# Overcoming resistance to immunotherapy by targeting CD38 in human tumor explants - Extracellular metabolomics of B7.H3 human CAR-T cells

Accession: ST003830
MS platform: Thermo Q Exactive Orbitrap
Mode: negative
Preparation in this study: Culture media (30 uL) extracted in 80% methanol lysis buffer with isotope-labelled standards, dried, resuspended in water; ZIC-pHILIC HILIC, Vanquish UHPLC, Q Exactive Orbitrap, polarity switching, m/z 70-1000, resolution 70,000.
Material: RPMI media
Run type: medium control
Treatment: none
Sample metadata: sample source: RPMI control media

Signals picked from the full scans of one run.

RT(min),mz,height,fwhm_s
6.30,112.988,5.2e5,14
6.30,190.035,5.0e5,36
6.30,322.040,4.0e5,10
6.30,285.085,3.4e5,21
6.30,288.053,2.9e5,11
6.32,100.040,6.0e5,29
6.34,142.066,3.6e5,21
6.34,204.079,2.9e5,15
6.36,128.030,1.1e6,14
6.36,201.088,7.5e5,15
6.36,188.049,4.8e5,22
6.36,133.031,3.6e5,57
6.36,124.988,2.9e5,24
6.36,307.067,2.7e5,26
6.36,220.065,2.5e5,42
6.38,187.050,1.0e6,25
6.38,186.054,3.4e5,22
6.38,283.068,3.4e5,35
6.38,144.002,3.2e5,31
6.40,111.008,1.2e6,47
6.40,319.077,7.4e5,23
6.40,299.068,3.8e5,23
6.40,280.063,3.6e5,17
6.40,192.023,2.7e5,26
6.42,128.039,9.5e5,36
6.42,257.077,4.0e5,21
6.44,158.061,6.0e5,30
6.44,127.996,2.6e5,23
6.44,128.043,2.6e5,18
6.46,128.030,1.2e6,12
6.48,129.032,5.7e5,25
6.48,323.041,4.8e5,14
6.48,293.068,3.4e5,9
6.49,89.027,9.8e5,17
6.51,279.059,2.6e6,26
6.51,225.024,1.1e6,13
6.51,147.047,6.8e5,17
6.51,251.094,4.6e5,10
6.53,236.004,8.2e5,39
6.53,224.028,3.1e5,13
6.55,242.078,2.7e6,16
6.55,219.077,3.1e5,16
6.57,298.943,3.2e5,7
6.59,128.030,8.6e5,27
6.59,232.924,7.2e5,5
6.67,202.119,4.2e5,16
6.69,172.958,2.7e6,5
6.69,150.017,2.7e6,37
6.69,221.012,1.8e6,5
6.69,232.924,1.2e6,5
6.69,107.036,1.1e6,5
6.69,154.947,1.0e6,5
6.69,307.112,8.7e5,5
6.69,132.056,7.0e5,9
6.69,270.101,6.3e5,59
6.69,106.041,6.0e5,5
6.69,210.038,5.5e5,17
6.69,114.024,5.0e5,8
6.69,232.020,4.2e5,20
6.69,159.015,3.5e5,41
6.69,122.036,3.1e5,7
6.69,173.957,2.9e5,6
6.69,131.036,2.8e5,5
6.69,175.062,2.8e5,5
6.69,148.051,2.7e5,8
6.69,130.092,2.6e5,22
6.75,155.001,1.5e6,46
6.76,111.008,1.1e6,7
6.82,306.058,3.0e5,14
6.82,153.030,2.7e5,19
6.84,155.002,1.2e6,6
6.90,146.082,8.6e5,24
6.92,243.899,2.8e5,13
6.94,209.949,2.6e6,13
6.94,155.001,1.4e6,9
6.96,339.927,3.9e5,22
6.96,240.902,3.2e5,13
6.96,357.938,2.9e5,21
7.00,257.986,1.2e6,21
7.00,275.996,4.3e5,17
7.02,201.025,2.3e6,23
7.02,203.023,3.2e5,22
7.02,297.990,3.1e5,21
7.04,141.017,1.1e6,32
7.04,117.075,8.8e5,5
7.04,99.006,5.3e5,53
7.06,155.001,1.4e6,6
7.07,341.120,4.8e5,5
7.11,171.077,2.8e6,7
7.11,142.998,2.4e6,13
7.11,430.084,1.5e6,5
7.11,227.960,1.4e6,6
7.11,408.089,1.2e6,6
7.11,210.038,1.1e6,8
7.11,163.024,9.8e5,8
7.11,270.047,8.5e5,7
7.11,439.090,6.4e5,8
7.11,302.000,5.1e5,10
7.11,196.061,5.0e5,6
7.11,307.067,5.0e5,12
7.11,73.029,4.9e5,13
7.11,327.996,4.6e5,9
7.11,324.033,4.6e5,6
7.11,365.135,3.6e5,11
7.13,291.035,2.8e6,10
7.13,144.030,2.7e6,8
7.13,295.033,1.2e6,8
7.13,188.092,8.0e5,10
7.13,230.103,7.4e5,5
7.13,251.003,7.3e5,5
7.13,177.040,7.2e5,8
7.13,156.030,6.1e5,9
7.13,254.078,5.6e5,9
7.13,339.068,5.5e5,8
7.13,202.072,5.3e5,9
7.13,221.066,5.2e5,21
7.13,201.113,5.0e5,9
7.13,188.056,4.7e5,8
7.13,283.085,4.5e5,8
7.13,82.030,3.8e5,9
7.13,214.083,3.6e5,10
7.13,210.025,3.5e5,8
7.13,299.113,3.0e5,8
7.13,256.046,2.8e5,15
7.15,165.067,2.5e6,9
7.15,215.067,2.4e6,9
7.15,146.046,2.1e6,8
7.15,176.002,1.9e6,7
7.15,246.061,1.7e6,7
7.15,151.051,1.4e6,8
7.15,150.067,1.4e6,8
7.15,273.072,1.4e6,34
7.15,226.083,1.2e6,8
7.15,123.056,1.2e6,8
7.15,135.056,1.1e6,9
7.15,227.067,9.6e5,8
7.15,292.082,9.1e5,6
7.15,131.009,9.0e5,6
7.15,170.009,8.9e5,10
7.15,109.040,8.6e5,7
7.15,228.087,8.6e5,8
7.15,169.087,6.9e5,6
7.15,83.014,6.8e5,8
7.15,99.008,6.5e5,8
7.15,244.046,6.2e5,6
7.15,197.056,5.8e5,11
7.15,275.057,5.3e5,5
7.15,230.067,5.1e5,9
7.15,242.067,5.1e5,6
7.15,247.045,5.0e5,13
7.15,214.035,4.9e5,10
7.15,152.035,4.7e5,11
7.15,293.114,4.1e5,7
7.15,218.066,4.1e5,9
7.15,315.072,4.1e5,6
7.15,141.067,3.9e5,10
7.15,292.067,3.2e5,15
7.17,201.040,2.5e6,9
7.17,168.077,2.0e6,11
7.17,259.129,1.7e6,10
7.17,285.025,1.7e6,8
7.17,152.083,1.6e6,9
7.17,139.999,1.4e6,8
7.17,193.035,1.1e6,8
7.17,116.067,1.1e6,8
7.17,286.056,9.3e5,8
7.17,331.067,9.1e5,11
7.17,329.051,9.0e5,9
7.17,149.045,8.5e5,10
7.17,417.067,7.9e5,8
7.17,211.025,7.1e5,8
7.17,169.014,6.5e5,13
7.17,377.072,6.4e5,8
7.17,140.986,5.7e5,6
7.17,213.040,4.4e5,11
7.17,265.056,4.2e5,7
7.17,240.051,3.8e5,11
7.17,212.056,3.2e5,11
7.19,277.056,1.7e6,11
7.19,116.067,1.7e6,5
7.19,335.062,1.7e6,14
7.19,365.036,1.6e6,8
7.19,126.019,1.2e6,9
7.19,142.014,1.1e6,8
7.19,127.004,1.1e6,14
7.19,191.031,1.0e6,10
7.19,383.046,1.0e6,7
7.19,126.987,6.8e5,6
7.19,174.017,6.3e5,6
7.19,273.042,5.1e5,3
7.19,317.018,5.1e5,6
7.19,110.024,4.9e5,22
7.19,111.020,4.7e5,8
7.19,182.093,4.6e5,5
7.19,158.046,3.7e5,11
7.19,171.041,3.6e5,16
7.19,181.062,3.3e5,25
7.19,235.046,3.3e5,6
7.19,199.072,3.0e5,16
7.21,180.033,1.8e6,7
7.21,199.024,1.7e6,11
7.21,158.014,1.2e6,6
7.21,283.118,1.2e6,11
7.21,203.037,1.2e6,6
7.21,154.014,8.6e5,11
7.21,289.056,7.3e5,13
7.21,155.046,7.0e5,7
7.21,203.019,6.8e5,8
7.21,165.991,6.8e5,11
7.21,231.031,6.2e5,6
7.21,205.035,4.8e5,13
7.21,226.035,3.9e5,6
7.21,232.054,3.4e5,10
7.21,158.082,2.9e5,32
7.21,227.019,2.8e5,13
7.23,146.966,1.3e6,7
7.23,229.082,7.4e5,13
7.23,339.104,7.2e5,8
7.23,198.040,5.9e5,10
7.23,178.072,5.0e5,10
7.23,137.104,4.2e5,36
7.23,427.133,3.5e5,7
7.25,159.066,1.9e6,10
7.25,186.077,7.2e5,13
7.25,236.004,6.3e5,14
7.25,121.082,5.1e5,7
7.25,239.019,4.9e5,8
7.25,169.098,3.2e5,58
7.27,304.067,1.1e6,13
7.27,88.040,5.5e5,20
7.29,214.021,1.3e6,8
7.29,245.030,7.6e5,16
7.29,197.045,3.3e5,9
7.29,115.076,2.9e5,36
7.29,203.082,2.6e5,33
7.30,161.009,2.3e6,8
7.30,173.056,9.2e5,11
7.30,123.902,3.5e5,47
7.30,108.020,3.2e5,9
7.30,143.107,3.0e5,76
7.30,241.035,3.0e5,25
7.32,170.997,1.6e6,8
7.32,152.023,5.4e5,8
7.32,229.035,5.0e5,18
7.32,208.059,3.0e5,10
7.34,319.067,1.0e6,15
7.34,274.056,8.1e5,26
7.34,263.040,8.0e5,24
7.34,113.996,7.5e5,10
7.34,361.077,5.6e5,18
7.34,278.938,4.7e5,6
7.34,177.999,4.6e5,9
7.34,145.050,4.6e5,9
7.34,266.029,3.3e5,6
7.36,190.035,1.1e6,10
7.36,98.025,8.5e5,56
7.36,284.041,6.8e5,14
7.36,187.097,4.8e5,13
7.36,203.056,3.9e5,16
7.36,212.004,3.8e5,7
7.36,318.932,3.6e5,8
7.36,130.998,2.6e5,11
7.36,193.023,2.6e5,15
7.38,166.054,1.5e6,77
7.38,100.040,7.0e5,23
7.38,215.837,5.3e5,8
7.38,156.078,5.0e5,14
7.38,74.025,2.6e5,66
7.40,137.035,1.6e6,14
7.40,118.051,4.5e5,10
7.40,119.066,4.1e5,13
7.40,251.003,4.1e5,15
7.40,239.140,2.8e5,58
7.42,293.997,1.2e6,13
7.42,114.060,1.1e6,15
7.42,114.059,1.1e6,14
7.42,391.032,7.6e5,9
7.44,390.981,3.5e5,28
7.46,391.088,3.6e5,18
7.46,447.089,3.4e5,9
7.48,461.074,1.1e6,13
7.48,371.974,7.8e5,11
7.48,142.051,3.7e5,29
7.50,228.051,1.0e6,15
7.50,359.062,7.6e5,31
7.50,187.109,4.9e5,13
7.50,157.123,3.8e5,77
7.50,121.050,3.5e5,59
7.50,350.078,3.2e5,11
7.50,213.040,3.1e5,16
7.50,80.965,2.6e5,71
7.51,232.924,1.6e6,5
7.51,351.074,1.4e6,11
7.51,100.985,1.2e6,74
7.51,287.058,8.5e5,22
7.51,182.046,4.8e5,14
7.51,340.052,4.4e5,13
7.51,107.036,4.1e5,7
7.51,201.004,3.7e5,13
7.51,173.957,3.5e5,18
7.51,242.041,3.4e5,18
7.51,460.077,2.9e5,10
7.53,183.077,1.6e6,14
7.53,303.035,1.1e6,32
7.53,201.088,9.8e5,22
7.53,150.067,8.3e5,16
7.53,415.116,4.5e5,8
7.53,465.105,4.1e5,9
7.53,276.044,3.7e5,15
7.53,139.999,3.5e5,12
7.53,331.091,3.0e5,6
7.53,177.057,2.7e5,12
7.55,265.056,9.3e5,16
7.55,287.040,8.7e5,21
7.55,180.077,5.9e5,15
7.55,180.056,5.6e5,14
7.55,333.012,5.3e5,10
7.55,218.022,5.2e5,15
7.55,530.119,5.0e5,14
7.55,163.113,4.4e5,73
7.55,575.108,4.3e5,20
7.55,349.077,4.1e5,23
7.55,269.041,4.1e5,13
7.55,140.035,3.3e5,33
7.55,469.083,3.2e5,20
7.55,225.040,2.6e5,18
7.57,531.115,2.3e6,14
7.57,141.019,1.4e6,25
7.57,243.050,1.3e6,13
7.57,420.119,1.3e6,8
7.57,182.093,1.2e6,14
7.57,119.050,1.0e6,13
7.57,255.035,7.0e5,10
7.57,152.083,6.7e5,14
7.57,311.115,6.1e5,7
7.57,183.041,5.4e5,28
7.57,254.078,3.8e5,9
7.57,525.116,3.4e5,13
7.57,373.077,3.0e5,13
7.57,253.092,3.0e5,16
7.57,464.118,2.7e5,14
7.59,249.061,2.6e6,41
7.59,259.045,1.9e6,23
7.59,163.040,1.6e6,13
7.59,364.039,1.1e6,13
7.59,189.090,8.5e5,12
7.59,153.019,8.4e5,17
7.59,169.014,5.9e5,18
7.59,185.056,5.4e5,20
7.59,405.104,5.4e5,13
7.59,181.063,5.1e5,12
7.59,291.072,3.8e5,20
7.59,212.075,3.7e5,15
7.59,332.135,3.2e5,8
7.59,440.119,2.8e5,7
7.59,227.103,2.6e5,67
7.61,573.115,2.3e6,21
7.61,354.032,1.6e6,12
7.61,399.096,8.8e5,12
7.61,393.150,8.0e5,9
7.61,260.053,7.1e5,14
7.61,248.077,6.9e5,29
7.61,257.030,6.8e5,33
7.61,586.179,5.4e5,9
7.61,361.140,5.1e5,9
7.61,219.175,4.9e5,81
7.61,391.155,4.4e5,12
7.61,301.067,4.2e5,26
7.61,183.029,4.1e5,26
7.61,240.051,3.7e5,16
7.61,258.062,3.6e5,29
7.61,162.056,3.4e5,31
7.61,159.030,3.4e5,21
7.61,339.110,3.3e5,12
7.61,520.989,3.0e5,15
7.61,379.122,2.7e5,23
7.63,217.035,2.9e6,15
7.63,264.077,1.2e6,8
7.63,252.087,1.0e6,20
7.63,442.016,7.9e5,15
7.63,189.076,3.8e5,20
7.65,168.078,2.0e6,14
7.67,286.054,1.1e6,22
7.67,476.104,5.6e5,12
7.67,258.921,3.2e5,35
7.67,134.061,3.0e5,36
7.69,208.993,2.5e6,12
7.69,233.047,2.4e6,10
7.69,286.970,2.3e6,12
7.69,374.078,1.6e6,12
7.69,304.981,1.1e6,10
7.69,170.046,7.1e5,21
7.69,574.119,7.1e5,18
7.69,215.067,6.9e5,26
7.69,453.088,6.2e5,21
7.69,285.974,5.5e5,12
7.69,207.996,5.5e5,12
7.69,206.030,4.6e5,31
7.69,352.088,4.6e5,26
7.69,364.948,3.6e5,10
